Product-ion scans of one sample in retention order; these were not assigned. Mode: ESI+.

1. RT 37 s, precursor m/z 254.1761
mass_to_charge <- c(195.114, 167.117, 196.116, 125.070, 194.127, 193.097, 98.065, 150.092)
relInt <- c(100, 16, 12, 8, 8, 7, 6, 4)

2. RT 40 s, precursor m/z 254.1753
mass_to_charge <- c(195.112, 167.118, 196.117, 125.072, 98.063, 194.128, 97.071, 165.065, 153.066, 181.145, 154.053)
relInt <- c(100, 14, 11, 10, 8, 6, 5, 5, 5, 5, 4)

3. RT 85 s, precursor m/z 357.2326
mass_to_charge <- c(244.129, 70.068, 147.077, 130.051, 148.084, 355.285, 84.071, 229.155, 98.059, 277.107, 231.089, 153.105, 245.127, 72.082, 240.118, 183.153, 184.047, 218.109, 241.057, 209.101, 227.100, 271.134, 239.033, 188.073)
relInt <- c(100, 24, 17, 12, 8, 7, 7, 7, 7, 7, 6, 6, 6, 6, 6, 5, 5, 5, 5, 5, 5, 5, 4, 4)

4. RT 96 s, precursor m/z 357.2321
mass_to_charge <- c(244.130, 147.080, 130.047, 245.136, 70.063, 85.048, 102.050, 69.074, 211.143, 222.119, 221.122, 129.060, 86.097, 98.060, 227.103, 171.122, 188.073, 287.063, 186.129, 188.931, 247.062, 332.129, 214.136, 131.059, 183.146)
relInt <- c(100, 33, 16, 11, 11, 9, 8, 8, 8, 7, 7, 7, 7, 6, 6, 6, 5, 5, 5, 5, 5, 5, 5, 5, 4)

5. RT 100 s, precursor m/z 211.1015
mass_to_charge <- c(168.071, 196.065, 110.075, 183.091, 199.068, 70.068, 114.050, 156.077, 181.082, 182.081, 184.108, 174.099, 97.040, 143.062, 198.071)
relInt <- c(100, 31, 24, 13, 10, 9, 9, 7, 7, 7, 7, 6, 6, 6, 5)

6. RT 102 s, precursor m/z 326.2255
mass_to_charge <- c(213.124, 116.075, 70.066, 214.135, 191.044, 184.154, 183.142, 172.044, 86.099, 126.057, 195.111, 194.091, 215.131, 218.750, 211.143, 125.073)
relInt <- c(100, 20, 15, 15, 9, 7, 7, 7, 7, 6, 6, 5, 5, 4, 4, 4)

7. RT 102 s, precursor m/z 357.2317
mass_to_charge <- c(244.133, 188.068, 147.077, 184.152, 116.072, 227.109, 296.997, 213.083, 157.106, 246.131, 71.069, 124.070, 103.064, 197.121, 245.131, 70.068, 98.060, 150.061, 226.174, 181.102, 166.099, 195.095, 133.059, 229.146, 209.102, 229.020)
relInt <- c(100, 38, 32, 15, 14, 13, 11, 10, 10, 10, 9, 9, 8, 8, 8, 8, 7, 7, 7, 7, 7, 7, 6, 6, 5, 5)

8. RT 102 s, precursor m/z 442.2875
mass_to_charge <- c(230.114, 215.136, 244.134, 231.114, 185.166, 140.077, 184.107, 147.082, 216.149, 86.097, 203.099, 213.097, 240.139, 169.061, 255.132, 169.132, 331.177, 133.059, 87.046, 214.095, 146.082, 159.093, 178.062, 111.069, 379.149, 207.119, 209.102, 305.927)
relInt <- c(100, 48, 28, 26, 24, 22, 18, 14, 11, 11, 10, 10, 10, 9, 9, 9, 9, 8, 8, 8, 8, 8, 8, 7, 7, 7, 7, 7)

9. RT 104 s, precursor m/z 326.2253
mass_to_charge <- c(213.124, 70.069, 116.071, 214.127, 183.152, 86.096, 117.079, 172.041, 185.104, 98.060, 293.165, 235.118, 167.078, 278.170, 71.064, 154.132)
relInt <- c(100, 20, 16, 12, 10, 7, 7, 7, 6, 6, 6, 6, 6, 6, 5, 5)

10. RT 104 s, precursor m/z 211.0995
mass_to_charge <- c(168.070, 196.064, 183.093, 197.072, 169.074, 110.073, 182.090, 184.099, 162.106, 131.067, 93.047, 143.067)
relInt <- c(100, 47, 32, 15, 14, 9, 7, 6, 5, 5, 4, 4)

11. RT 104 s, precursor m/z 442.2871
mass_to_charge <- c(230.113, 213.090, 244.129, 185.165, 231.117, 70.066, 130.054)
relInt <- c(100, 27, 19, 12, 7, 6, 6)

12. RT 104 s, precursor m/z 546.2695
mass_to_charge <- c(332.150, 157.096, 185.091, 235.093, 215.137, 230.117, 187.108, 148.061, 70.070, 333.155, 217.080, 298.173, 186.097, 314.138, 317.189, 202.123, 296.108, 315.058, 371.187, 349.150, 430.075, 494.331, 203.095, 144.086, 201.097, 244.131, 279.089, 300.103)
relInt <- c(100, 40, 38, 37, 36, 33, 26, 15, 12, 12, 10, 8, 7, 7, 6, 6, 6, 6, 6, 6, 6, 6, 5, 5, 5, 5, 5, 5)

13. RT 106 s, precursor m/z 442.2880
mass_to_charge <- c(230.115, 213.091, 244.131, 86.099, 185.167, 147.077, 231.115, 245.116)
relInt <- c(100, 13, 13, 9, 7, 6, 5, 4)

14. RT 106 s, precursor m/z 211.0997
mass_to_charge <- c(168.070, 196.064, 183.094, 169.072, 184.098, 110.075, 197.069, 167.061, 111.075, 193.076, 182.090, 154.050)
relInt <- c(100, 46, 42, 19, 17, 9, 7, 5, 5, 5, 5, 4)

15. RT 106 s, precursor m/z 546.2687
mass_to_charge <- c(332.147, 235.092, 187.108, 185.093, 230.117, 215.144, 167.086, 314.137, 70.069, 199.104, 148.065, 333.151, 241.088, 186.093, 331.194, 157.092, 296.119, 378.194, 349.138, 154.050, 218.081, 253.098, 298.173, 201.106, 203.102, 231.118, 286.179, 317.188)
relInt <- c(100, 36, 32, 28, 25, 24, 12, 12, 11, 10, 10, 9, 9, 9, 8, 8, 8, 8, 7, 7, 7, 7, 7, 6, 6, 6, 6, 6)

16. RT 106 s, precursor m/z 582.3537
mass_to_charge <- c(215.142, 129.103, 240.132, 465.242, 351.164, 368.189, 343.231, 84.083, 222.093, 254.156, 226.152, 241.146, 410.502, 426.250, 484.243, 195.090, 344.242, 197.127, 247.128, 542.602, 221.084, 536.334, 156.077, 216.142, 559.494, 226.088, 239.142, 328.099)
relInt <- c(100, 98, 51, 29, 21, 21, 19, 17, 15, 14, 14, 13, 12, 11, 11, 11, 11, 10, 10, 10, 10, 10, 10, 9, 9, 9, 8, 8)

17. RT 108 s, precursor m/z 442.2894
mass_to_charge <- c(230.116, 213.089, 231.117, 185.166, 86.099, 244.132, 173.128, 133.061, 70.066, 147.079)
relInt <- c(100, 17, 16, 14, 11, 11, 9, 6, 6, 4)

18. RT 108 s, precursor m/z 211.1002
mass_to_charge <- c(168.071, 196.066, 183.094, 197.067, 169.073, 184.095)
relInt <- c(100, 54, 22, 13, 11, 7)

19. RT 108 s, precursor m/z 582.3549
mass_to_charge <- c(129.103, 215.140, 343.231, 240.124, 216.144, 222.090, 368.189, 84.082, 465.259, 325.229, 351.166, 130.104, 257.160, 241.142, 195.080, 70.068, 180.074, 369.194, 169.129, 181.137, 182.133, 483.278, 212.121, 269.165, 266.152, 226.146, 536.314, 333.158)
relInt <- c(100, 77, 25, 20, 13, 11, 11, 11, 10, 10, 9, 9, 7, 7, 7, 6, 6, 6, 6, 5, 5, 5, 4, 4, 4, 4, 4, 4)

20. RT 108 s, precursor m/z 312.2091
mass_to_charge <- c(213.122, 156.078, 110.074, 152.058, 70.064, 214.125, 169.140, 84.046, 235.127, 129.096, 98.063, 263.103, 197.121, 238.128, 218.109, 172.074, 188.992)
relInt <- c(100, 24, 22, 15, 13, 13, 12, 10, 8, 6, 6, 5, 5, 5, 5, 4, 4)

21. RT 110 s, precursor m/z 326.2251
mass_to_charge <- c(213.127, 116.072, 70.066, 86.094, 214.131, 183.150, 229.161, 162.114, 255.122, 208.142, 154.085, 223.107, 257.121, 159.101, 211.148, 286.157, 74.066, 71.063, 193.071, 144.055, 190.033, 255.040, 154.996, 207.101, 156.085, 209.138, 210.100, 204.118)
relInt <- c(100, 21, 19, 18, 17, 9, 8, 8, 8, 7, 7, 7, 7, 7, 6, 6, 6, 6, 6, 6, 6, 6, 5, 5, 5, 5, 5, 5)

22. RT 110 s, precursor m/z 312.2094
mass_to_charge <- c(213.123, 110.075, 116.069, 83.061, 215.128, 70.067, 169.133, 235.124, 156.077, 152.105, 111.069, 190.104, 310.212, 199.104, 153.145, 184.048, 224.041, 289.162, 270.191, 206.098, 93.069, 266.162, 165.074, 167.078)
relInt <- c(100, 14, 12, 11, 10, 9, 9, 9, 8, 7, 6, 6, 6, 5, 5, 5, 5, 5, 5, 4, 4, 4, 4, 4)

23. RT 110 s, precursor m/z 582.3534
mass_to_charge <- c(129.103, 215.139, 84.080, 195.071, 240.132, 167.083, 239.145, 324.128, 216.143, 343.157, 247.072, 333.734, 558.122, 208.972, 313.149, 297.128, 343.233, 84.040, 190.159, 223.069, 483.254, 245.134, 366.169, 296.118, 465.250, 110.077, 205.075, 244.123)
relInt <- c(100, 70, 42, 31, 27, 27, 23, 22, 16, 13, 12, 12, 12, 12, 12, 11, 11, 11, 10, 10, 10, 10, 10, 10, 10, 9, 9, 9)

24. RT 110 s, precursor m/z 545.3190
mass_to_charge <- c(215.140, 230.117, 216.144, 213.090, 298.173, 316.189, 202.117, 231.122, 199.112, 195.077, 270.118, 119.086, 264.129, 181.101, 252.097, 171.113, 317.192, 203.101, 299.186, 313.137, 351.392, 187.095, 296.118, 287.139, 212.103, 153.102, 314.145, 262.138)
relInt <- c(100, 60, 20, 19, 17, 14, 11, 11, 11, 10, 10, 9, 9, 9, 9, 8, 8, 8, 8, 8, 8, 8, 8, 7, 7, 7, 7, 7)

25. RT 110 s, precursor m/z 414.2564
mass_to_charge <- c(244.132, 213.124, 147.078, 130.055, 143.115, 227.103, 203.099, 237.116, 168.076, 144.078, 171.149, 304.791, 115.088, 197.121, 196.058, 214.117, 319.178, 229.177, 74.060, 183.115, 136.053, 153.066, 156.085, 199.117, 245.145, 258.001, 175.097, 181.098)
relInt <- c(100, 95, 75, 35, 24, 17, 16, 14, 13, 12, 12, 11, 11, 11, 10, 10, 10, 10, 9, 9, 9, 9, 9, 9, 9, 9, 8, 8)

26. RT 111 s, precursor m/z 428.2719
mass_to_charge <- c(244.130, 147.078, 227.101, 157.135, 245.134, 130.051, 314.163, 217.117, 70.066, 86.100, 206.108, 229.155, 348.185, 357.801, 142.088, 148.076, 185.130, 228.105, 169.098, 171.097, 226.126, 153.097, 164.084, 215.135, 225.121, 182.073, 315.171, 357.211)
relInt <- c(100, 36, 23, 20, 17, 17, 14, 12, 11, 9, 8, 8, 8, 8, 7, 7, 7, 7, 6, 6, 6, 6, 6, 6, 6, 6, 6, 6)

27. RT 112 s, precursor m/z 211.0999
mass_to_charge <- c(168.070, 196.063, 183.091, 169.072, 197.072, 167.070, 184.100, 179.061, 182.092, 110.070, 181.083, 193.071, 144.078, 198.080, 142.058, 115.095)
relInt <- c(100, 34, 23, 23, 14, 10, 10, 8, 7, 7, 6, 5, 5, 5, 5, 4)

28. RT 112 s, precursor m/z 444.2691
mass_to_charge <- c(244.131, 230.114, 147.077, 169.135, 227.108, 245.131, 173.134, 70.068, 197.130, 213.095, 130.051, 231.119, 128.103, 215.138, 148.084, 209.093)
relInt <- c(100, 63, 40, 34, 31, 20, 15, 15, 14, 11, 8, 6, 5, 4, 4, 4)

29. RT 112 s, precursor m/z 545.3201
mass_to_charge <- c(215.141, 230.117, 331.160, 316.185, 153.105, 213.089, 231.120, 202.118, 171.115, 195.081, 119.082, 317.190, 216.143, 296.128, 199.112, 244.138, 298.182, 212.103, 527.294, 74.060, 167.122, 252.100, 270.110, 287.127)
relInt <- c(100, 70, 22, 17, 13, 12, 11, 11, 10, 9, 8, 8, 7, 7, 7, 7, 7, 6, 6, 5, 5, 5, 5, 5)

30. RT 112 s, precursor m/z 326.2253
mass_to_charge <- c(213.126, 86.097, 70.067, 190.033, 116.073, 183.146, 214.130, 167.086, 172.041, 115.088, 75.045, 120.056, 284.112, 146.028, 182.168, 179.118, 316.168, 137.066, 203.054, 215.146, 270.118, 301.075, 175.123, 247.103, 248.156, 156.077)
relInt <- c(100, 19, 13, 12, 11, 9, 8, 7, 7, 6, 6, 6, 6, 6, 6, 5, 5, 5, 5, 5, 4, 4, 4, 4, 4, 4)

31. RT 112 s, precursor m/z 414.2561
mass_to_charge <- c(244.132, 147.079, 213.126, 245.133, 86.097, 227.105, 143.119, 130.050, 171.148, 169.136, 197.122, 214.128, 369.212, 129.101, 140.097, 229.160, 230.112)
relInt <- c(100, 84, 33, 17, 16, 16, 15, 8, 7, 6, 6, 6, 5, 5, 5, 5, 5)

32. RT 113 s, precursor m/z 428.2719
mass_to_charge <- c(244.129, 147.076, 227.105, 157.135, 245.132, 70.065, 130.051, 183.146, 217.115, 195.119, 84.046, 187.104, 215.141, 233.081, 198.128, 129.068, 155.115)
relInt <- c(100, 48, 29, 19, 16, 12, 11, 8, 7, 7, 7, 7, 6, 5, 5, 5, 4)

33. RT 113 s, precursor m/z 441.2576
mass_to_charge <- c(230.115, 244.129, 169.136, 197.132, 213.118, 227.107, 185.166, 198.132, 326.184, 231.101, 147.074, 183.147, 130.056, 211.139, 214.096, 115.088, 212.108, 173.133, 132.039, 226.117, 239.152, 184.111, 171.123, 138.094, 275.826, 172.074, 187.104, 276.154)
relInt <- c(100, 98, 74, 63, 61, 60, 37, 35, 34, 30, 27, 23, 18, 17, 16, 14, 14, 14, 12, 11, 11, 11, 11, 9, 9, 9, 9, 9)

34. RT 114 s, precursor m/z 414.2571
mass_to_charge <- c(244.131, 147.079, 213.127, 130.052, 143.118, 245.130, 70.068, 227.102, 86.099, 214.127, 171.149)
relInt <- c(100, 56, 23, 17, 13, 11, 11, 11, 9, 9, 6)

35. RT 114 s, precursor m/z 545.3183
mass_to_charge <- c(230.115, 215.140, 244.129, 202.117, 213.093, 316.189, 314.131, 298.177, 74.064, 331.172, 231.119, 304.108, 287.139, 169.136, 241.103, 367.989, 325.311, 314.052, 209.098, 169.061, 109.083, 266.124, 451.254, 530.247, 200.118, 212.111, 227.106, 245.124)
relInt <- c(100, 95, 20, 17, 16, 16, 15, 12, 11, 10, 10, 10, 9, 9, 8, 8, 8, 8, 7, 7, 7, 7, 7, 7, 7, 7, 7, 7)

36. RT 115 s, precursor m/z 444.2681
mass_to_charge <- c(244.130, 230.112, 231.102, 169.134, 173.132, 227.104, 147.081, 245.127, 213.112, 197.125, 129.097, 185.156, 385.431, 116.074, 228.109, 214.131, 86.097, 332.164, 183.107, 101.113, 249.090, 168.110, 320.101, 209.111, 189.080, 181.094, 130.052, 154.109)
relInt <- c(100, 60, 35, 35, 35, 24, 24, 17, 16, 14, 13, 13, 13, 12, 12, 11, 10, 10, 10, 9, 9, 9, 9, 9, 8, 8, 8, 8)

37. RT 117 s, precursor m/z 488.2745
mass_to_charge <- c(341.182, 229.157, 244.130, 120.083, 217.136, 245.127, 227.103, 182.050, 342.183, 70.065, 263.070, 147.073, 447.228, 98.060, 247.135, 246.147, 195.102, 102.054, 203.099, 240.094, 230.154, 183.145, 181.101, 200.032, 197.086, 71.074, 287.788, 347.235)
relInt <- c(100, 70, 65, 47, 39, 34, 18, 17, 16, 12, 11, 10, 9, 8, 8, 8, 7, 7, 7, 7, 7, 7, 7, 6, 6, 6, 6, 6)

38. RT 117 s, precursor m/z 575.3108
mass_to_charge <- c(428.216, 331.162, 245.130, 217.135, 226.123, 198.122, 115.088, 429.215, 120.083, 314.136, 332.157, 244.127, 70.069, 216.101, 199.081, 246.131, 197.122, 342.182, 170.057, 341.181, 323.177, 256.141, 101.068, 106.049, 213.127, 218.131, 195.122, 249.091)
relInt <- c(100, 65, 54, 50, 21, 19, 15, 13, 12, 11, 11, 10, 10, 10, 10, 9, 9, 8, 7, 7, 7, 7, 7, 7, 7, 7, 6, 6)

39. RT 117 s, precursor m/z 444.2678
mass_to_charge <- c(244.131, 147.078, 173.131, 231.102, 70.068, 86.097, 227.107, 130.052, 232.089, 213.092, 215.135, 328.145, 228.105, 261.116, 230.118, 245.129, 155.084, 366.218, 334.154, 200.100, 229.149)
relInt <- c(100, 29, 23, 21, 14, 13, 12, 10, 8, 6, 6, 6, 6, 5, 5, 5, 5, 5, 5, 4, 4)

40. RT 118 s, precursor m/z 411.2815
mass_to_charge <- c(213.126, 116.072, 171.151, 214.127, 70.067)
relInt <- c(100, 19, 14, 12, 8)

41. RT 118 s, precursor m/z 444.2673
mass_to_charge <- c(244.134, 147.077, 173.131, 227.105, 185.165, 70.068, 245.125, 215.141, 212.108, 86.097, 261.133, 208.145, 229.156, 330.123, 112.126, 116.075, 170.049, 228.110, 239.141, 192.107, 352.170, 261.206, 201.126, 211.144, 437.177, 263.110, 148.078, 197.068)
relInt <- c(100, 57, 28, 25, 21, 20, 18, 17, 13, 13, 12, 12, 11, 11, 10, 10, 10, 10, 10, 10, 10, 9, 9, 9, 9, 8, 8, 8)

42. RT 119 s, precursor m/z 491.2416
mass_to_charge <- c(182.046, 229.155, 244.131, 341.187, 217.135, 171.079, 245.129, 120.083, 246.044, 342.188, 183.057, 221.059, 183.145, 230.153, 181.099, 199.074, 215.140, 223.165, 147.081, 392.184, 246.136, 263.071, 70.061, 167.122, 102.031, 157.087, 154.038, 155.079)
relInt <- c(100, 93, 53, 41, 39, 25, 22, 22, 18, 15, 13, 13, 12, 12, 11, 11, 11, 11, 9, 9, 9, 8, 8, 8, 8, 8, 7, 7)

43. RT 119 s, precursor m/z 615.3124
mass_to_charge <- c(247.113, 369.178, 209.094, 351.165, 240.135, 150.060, 248.113, 129.105, 249.113, 139.090, 181.099, 466.227)
relInt <- c(100, 11, 10, 10, 9, 9, 8, 7, 5, 5, 4, 4)

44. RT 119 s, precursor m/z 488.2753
mass_to_charge <- c(229.155, 244.130, 341.184, 120.085, 217.133, 182.045, 245.129, 147.079, 342.186, 263.068, 246.139, 98.066, 221.066, 251.157, 195.083, 153.066, 213.113, 181.098, 378.220, 143.132, 204.045, 84.046, 233.114, 308.766, 445.209, 136.083, 200.194, 227.109)
relInt <- c(100, 95, 71, 51, 42, 40, 34, 33, 20, 20, 15, 13, 12, 12, 11, 11, 10, 10, 10, 9, 9, 9, 9, 9, 9, 8, 8, 8)

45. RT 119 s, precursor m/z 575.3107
mass_to_charge <- c(428.218, 245.131, 217.134, 331.168, 226.120, 195.114, 198.128, 120.085, 234.113, 216.103, 126.056, 227.109, 70.068, 218.137, 429.221, 324.175, 192.815, 478.197, 342.175, 261.144, 185.100, 246.122, 430.213, 389.220, 83.061, 115.088, 144.094, 224.176)
relInt <- c(100, 67, 63, 59, 30, 28, 27, 27, 19, 18, 15, 14, 13, 13, 11, 11, 11, 11, 10, 10, 10, 9, 9, 9, 9, 8, 8, 8)

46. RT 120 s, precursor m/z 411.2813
mass_to_charge <- c(213.126, 171.150, 214.127, 116.073, 70.069)
relInt <- c(100, 13, 13, 8, 4)

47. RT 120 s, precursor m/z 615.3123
mass_to_charge <- c(247.115, 369.180, 240.133, 209.092, 248.116, 129.105, 351.165, 222.126, 466.231, 358.146, 227.105, 249.106, 181.097)
relInt <- c(100, 14, 14, 13, 8, 8, 7, 6, 5, 5, 5, 4, 4)

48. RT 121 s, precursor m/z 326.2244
mass_to_charge <- c(213.127, 214.128, 229.157, 183.153, 116.072, 172.051, 72.083, 70.070, 208.117, 151.070, 200.086, 211.147, 98.063, 201.070, 181.094, 215.137, 136.076, 300.169, 86.092, 195.119, 238.119, 124.113, 170.132, 314.075, 236.185, 71.069, 146.029, 167.169)
relInt <- c(100, 39, 19, 18, 17, 14, 11, 11, 9, 8, 7, 7, 6, 6, 5, 5, 5, 5, 5, 5, 5, 5, 5, 5, 5, 4, 4, 4)

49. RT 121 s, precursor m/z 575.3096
mass_to_charge <- c(217.131, 428.211, 245.130, 120.083, 331.167, 226.117, 98.060, 198.118, 216.100, 244.116, 341.185, 430.221, 204.127, 215.142, 236.097, 332.167, 213.123, 229.143, 333.153, 218.149, 315.161, 126.052, 234.113, 247.131, 497.412, 353.104, 429.222, 246.134)
relInt <- c(100, 75, 43, 38, 32, 32, 13, 13, 11, 11, 11, 11, 11, 11, 11, 10, 10, 10, 10, 9, 9, 9, 9, 8, 8, 8, 8, 8)

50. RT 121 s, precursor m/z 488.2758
mass_to_charge <- c(244.132, 217.133, 341.184, 147.079, 245.132, 120.087, 247.135, 337.190, 175.120, 187.079, 313.116, 373.229, 227.106, 219.118, 103.058, 343.181, 197.136, 182.056, 230.122, 130.047, 215.145, 226.156, 126.059, 167.084, 285.134, 317.859, 347.117, 153.114)
relInt <- c(100, 89, 62, 47, 36, 30, 14, 14, 13, 12, 12, 12, 12, 11, 10, 10, 10, 10, 10, 9, 9, 9, 9, 9, 9, 9, 9, 9)

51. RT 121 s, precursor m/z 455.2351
mass_to_charge <- c(215.142, 167.085, 213.086, 169.127, 183.149, 292.133, 216.143, 70.064, 245.120, 181.098, 185.053, 84.040, 212.099, 217.144, 180.109, 226.084, 433.228, 216.063, 225.122, 187.140, 257.122, 211.172, 326.163, 244.166, 318.166, 349.163, 188.109, 199.186)
relInt <- c(100, 20, 15, 14, 10, 8, 8, 8, 8, 7, 7, 7, 6, 6, 6, 6, 6, 6, 5, 5, 5, 5, 5, 5, 5, 5, 4, 4)

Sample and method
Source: Pseudomonas aeruginosa
Mass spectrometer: microTOF LC
Sample: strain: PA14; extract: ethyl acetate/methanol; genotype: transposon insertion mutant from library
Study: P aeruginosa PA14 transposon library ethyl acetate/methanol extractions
